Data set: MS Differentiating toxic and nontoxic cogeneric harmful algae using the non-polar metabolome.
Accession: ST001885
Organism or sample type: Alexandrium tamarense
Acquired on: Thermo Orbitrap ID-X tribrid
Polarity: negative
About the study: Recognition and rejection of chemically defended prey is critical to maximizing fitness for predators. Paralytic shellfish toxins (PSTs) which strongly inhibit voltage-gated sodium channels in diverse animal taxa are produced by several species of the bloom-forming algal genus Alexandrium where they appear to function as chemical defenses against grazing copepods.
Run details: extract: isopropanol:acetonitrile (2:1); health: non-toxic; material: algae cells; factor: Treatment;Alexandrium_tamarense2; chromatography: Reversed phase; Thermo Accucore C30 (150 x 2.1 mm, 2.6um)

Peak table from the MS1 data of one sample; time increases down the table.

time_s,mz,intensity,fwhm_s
223,817.436,4.4e5,4
223,705.604,3.6e5,11
223,709.599,3.6e5,10
223,465.432,3.0e5,10
223,411.221,3.0e5,3
223,723.614,2.7e5,11
223,808.676,2.2e5,10
223,761.630,2.1e5,9
223,664.516,2.1e5,6
223,968.683,1.9e5,6
223,693.495,1.9e5,5
223,765.661,1.9e5,10
223,734.639,1.7e5,12
223,159.975,1.7e5,8
223,805.693,1.6e5,12
223,795.636,1.6e5,10
223,719.656,1.5e5,9
223,889.714,1.5e5,6
223,707.656,1.5e5,10
223,621.546,1.3e6,10
223,609.546,1.3e6,10
223,521.459,9.6e5,9
223,686.500,9.1e5,3
223,1013.514,8.1e5,4
223,707.619,7.9e5,9
223,451.416,7.6e5,8
223,509.459,7.1e5,6
223,735.614,5.9e5,10
223,746.506,5.4e5,4
223,637.541,5.4e5,9
223,721.599,4.7e5,11
223,510.462,4.3e5,3
223,539.469,4.3e5,7
223,633.546,4.3e5,9
223,663.557,3.6e5,10
223,763.646,3.6e5,9
223,777.662,3.6e5,10
223,650.472,3.5e5,6
223,737.630,3.4e5,9
223,695.525,2.9e5,3
